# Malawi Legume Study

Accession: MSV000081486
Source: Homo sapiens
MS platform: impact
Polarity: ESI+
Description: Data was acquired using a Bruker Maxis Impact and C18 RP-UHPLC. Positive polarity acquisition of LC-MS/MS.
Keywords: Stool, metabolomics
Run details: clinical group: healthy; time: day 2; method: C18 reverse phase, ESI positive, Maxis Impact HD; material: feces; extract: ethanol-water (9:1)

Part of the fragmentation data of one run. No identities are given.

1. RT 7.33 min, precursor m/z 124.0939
[83.062, 100], [84.056, 51], [116.976, 57]

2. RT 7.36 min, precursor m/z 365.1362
[80.946, 6], [85.098, 4], [123.072, 8], [158.962, 5], [185.132, 6], [186.902, 5], [222.979, 8], [226.952, 15], [232.086, 6], [233.101, 14], [277.098, 5], [306.180, 7], [310.141, 5], [318.974, 7], [365.140, 100]

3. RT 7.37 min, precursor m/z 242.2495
[83.086, 9], [97.102, 19], [200.092, 17], [202.146, 17], [205.155, 14], [220.027, 13], [223.171, 11], [224.077, 11], [240.167, 14], [242.250, 100]

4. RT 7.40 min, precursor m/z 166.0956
[83.924, 4], [84.956, 4], [102.974, 4], [104.057, 4], [121.084, 4], [124.088, 100], [125.076, 10], [166.098, 68]

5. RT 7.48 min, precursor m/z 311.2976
[81.071, 5], [85.064, 5], [97.105, 5], [110.036, 5], [111.126, 4], [123.123, 7], [137.069, 3], [137.132, 4], [148.046, 6], [153.169, 5], [169.159, 4], [177.020, 6], [184.890, 11], [191.109, 5], [218.898, 4], [237.114, 4], [242.854, 5], [244.123, 3], [265.255, 5], [270.282, 100], [271.281, 20], [272.289, 9], [309.138, 3]

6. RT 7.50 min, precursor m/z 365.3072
[83.085, 4], [95.085, 5], [123.052, 4], [130.066, 6], [164.933, 4], [191.017, 5], [244.124, 8], [263.083, 7], [279.042, 5], [288.842, 5], [305.148, 3], [321.183, 4], [347.124, 4], [363.299, 9], [365.309, 100]

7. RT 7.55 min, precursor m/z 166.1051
[81.042, 10], [84.047, 5], [85.038, 4], [124.088, 100], [125.074, 10], [135.971, 7], [148.087, 8], [149.059, 9], [150.069, 7]

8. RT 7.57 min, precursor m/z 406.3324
[123.084, 12], [133.989, 9], [146.914, 9], [149.061, 10], [184.072, 8], [195.123, 5], [207.245, 6], [209.000, 7], [264.288, 17], [268.841, 7], [312.102, 7], [331.172, 6], [350.142, 7], [360.163, 9], [360.335, 17], [361.336, 7], [404.313, 15], [406.331, 100]

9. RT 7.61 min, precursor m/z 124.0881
[81.059, 1], [83.062, 4], [84.045, 1], [124.089, 100]

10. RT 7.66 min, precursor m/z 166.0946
[83.058, 10], [99.060, 4], [109.079, 8], [123.096, 4], [124.088, 100], [125.074, 6], [143.965, 6], [148.052, 4], [148.088, 5], [149.095, 5], [150.070, 6]

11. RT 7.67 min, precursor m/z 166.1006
[82.030, 3], [84.046, 3], [107.068, 4], [120.081, 2], [121.089, 4], [124.087, 79], [125.069, 4], [125.085, 5], [133.979, 3], [150.066, 3], [157.067, 3], [166.100, 100]

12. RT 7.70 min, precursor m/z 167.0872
[121.086, 5], [124.067, 3], [124.089, 100], [125.088, 16], [148.086, 8], [149.075, 4], [150.064, 4], [150.103, 5], [151.017, 5]

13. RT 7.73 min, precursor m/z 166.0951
[84.046, 5], [106.037, 4], [108.047, 3], [111.096, 5], [120.059, 5], [124.088, 100], [126.055, 5], [137.008, 3], [148.089, 3]

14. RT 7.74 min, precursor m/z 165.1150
[83.060, 7], [107.058, 5], [123.095, 9], [124.088, 100], [125.069, 11], [125.085, 6], [135.973, 5], [149.092, 5], [165.114, 47]

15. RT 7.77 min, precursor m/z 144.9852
[85.041, 21], [104.046, 14], [121.968, 100], [123.969, 5], [129.026, 14], [131.962, 6], [144.985, 52]

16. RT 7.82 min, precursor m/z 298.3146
[85.027, 7], [93.071, 7], [111.084, 6], [233.898, 9], [238.066, 7], [253.114, 6], [256.268, 7], [261.226, 6], [269.083, 6], [270.891, 10], [280.241, 9], [280.305, 4], [293.945, 6], [298.316, 100]

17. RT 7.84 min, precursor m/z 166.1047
[81.042, 3], [84.045, 3], [107.012, 4], [107.063, 7], [124.037, 3], [124.087, 100], [125.087, 9], [148.090, 5]

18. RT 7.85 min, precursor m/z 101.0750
[83.086, 14], [101.072, 100]

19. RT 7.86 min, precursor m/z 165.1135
[107.059, 5], [121.079, 6], [122.065, 4], [124.089, 100], [125.087, 5], [136.092, 4], [140.107, 8], [148.090, 19], [150.969, 6], [165.114, 50]

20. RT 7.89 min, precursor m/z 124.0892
[83.060, 1], [124.088, 100]

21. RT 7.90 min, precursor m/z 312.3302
[83.998, 3], [85.030, 3], [88.077, 13], [91.058, 3], [149.028, 3], [149.061, 11], [150.060, 3], [158.964, 3], [161.061, 4], [178.072, 2], [193.088, 4], [209.056, 4], [212.850, 2], [215.878, 2], [224.889, 2], [226.958, 2], [237.115, 5], [270.173, 3], [270.286, 3], [271.267, 3], [273.924, 4], [274.220, 3], [310.085, 3], [310.317, 5], [312.332, 100]

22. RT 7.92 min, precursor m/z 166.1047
[83.063, 3], [84.045, 12], [85.039, 4], [107.063, 8], [109.084, 4], [124.088, 100], [125.084, 13], [126.084, 3], [132.070, 3], [148.088, 10], [149.069, 5], [151.016, 4]

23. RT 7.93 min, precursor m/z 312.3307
[88.079, 15], [97.068, 3], [149.057, 7], [168.018, 3], [168.039, 2], [242.254, 3], [242.846, 2], [242.907, 3], [244.849, 2], [251.080, 2], [270.286, 9], [271.231, 2], [271.281, 4], [275.112, 4], [310.143, 3], [312.330, 100]

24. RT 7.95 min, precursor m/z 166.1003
[83.060, 3], [84.044, 3], [124.088, 90], [125.081, 3], [135.972, 3], [144.977, 3], [148.091, 7], [166.100, 100]

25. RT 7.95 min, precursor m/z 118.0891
[100.114, 6], [115.967, 3], [118.088, 100]

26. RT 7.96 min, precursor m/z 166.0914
[83.062, 8], [107.062, 5], [124.089, 100], [125.082, 7]

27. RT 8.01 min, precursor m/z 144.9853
[85.041, 17], [86.046, 6], [104.046, 8], [117.957, 7], [118.092, 6], [121.968, 100], [131.964, 16], [133.965, 4], [144.985, 73]

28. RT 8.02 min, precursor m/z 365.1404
[90.978, 6], [101.099, 4], [140.968, 3], [141.093, 4], [148.048, 4], [166.061, 4], [167.024, 4], [168.035, 2], [184.889, 4], [185.097, 4], [226.954, 7], [244.802, 3], [292.222, 4], [306.297, 3], [307.149, 3], [307.246, 4], [308.174, 3], [345.286, 3], [346.138, 3], [363.194, 7], [363.253, 7], [363.291, 3], [365.141, 100]

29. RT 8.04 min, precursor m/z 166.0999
[82.029, 4], [122.099, 5], [124.088, 90], [125.075, 6], [125.092, 12], [137.091, 4], [148.088, 3], [166.099, 100]

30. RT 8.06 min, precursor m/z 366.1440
[83.061, 41], [122.067, 47], [142.958, 48], [161.897, 28], [161.913, 28], [179.112, 41], [184.894, 100], [193.087, 31], [238.038, 41], [251.092, 43], [266.034, 40], [266.122, 36], [307.170, 36], [364.257, 40]

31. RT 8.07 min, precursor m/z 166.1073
[107.063, 8], [124.089, 100], [125.075, 17], [138.069, 4], [148.074, 3], [150.069, 4]

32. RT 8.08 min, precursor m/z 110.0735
[79.000, 17], [88.004, 23], [97.012, 8], [98.008, 12], [106.018, 72], [107.023, 13], [110.072, 100]

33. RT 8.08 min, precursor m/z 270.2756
[149.122, 22], [151.009, 19], [161.097, 14], [186.113, 13], [197.078, 27], [211.046, 14], [230.142, 100], [231.127, 16]

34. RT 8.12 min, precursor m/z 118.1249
[94.949, 24], [97.080, 18], [118.124, 100]

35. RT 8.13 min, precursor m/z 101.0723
[83.085, 5], [96.995, 5], [101.072, 100]

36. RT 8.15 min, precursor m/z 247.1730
[84.045, 4], [93.069, 4], [107.969, 8], [116.052, 4], [124.089, 100], [125.094, 11], [163.073, 5], [167.163, 3], [177.118, 3], [189.081, 3], [195.985, 3], [203.150, 6], [206.125, 3], [206.148, 14], [231.092, 5], [247.172, 10]

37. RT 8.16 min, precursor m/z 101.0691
[83.087, 25], [101.073, 100]

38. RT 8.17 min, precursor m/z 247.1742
[107.965, 9], [124.057, 7], [124.090, 100], [125.085, 5], [126.091, 4], [149.091, 8], [154.070, 7], [165.118, 14], [188.988, 5], [189.117, 10], [190.022, 9], [190.100, 7], [203.134, 6], [223.151, 9], [232.089, 6]

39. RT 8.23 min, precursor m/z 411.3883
[95.047, 6], [95.081, 7], [99.121, 5], [109.103, 100], [110.104, 7], [110.992, 5], [113.124, 8], [127.113, 17], [128.121, 12], [140.067, 8], [177.098, 6], [179.104, 5], [187.032, 5], [193.090, 4], [206.901, 4], [247.218, 7], [266.906, 6], [284.800, 7], [301.138, 4], [322.101, 4], [326.327, 6], [337.311, 7], [343.143, 4], [371.118, 5], [393.389, 8], [399.049, 4], [409.245, 5], [409.282, 9], [409.354, 5]

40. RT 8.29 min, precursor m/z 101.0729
[83.088, 4], [89.003, 3], [97.997, 3], [98.136, 2], [101.073, 100]
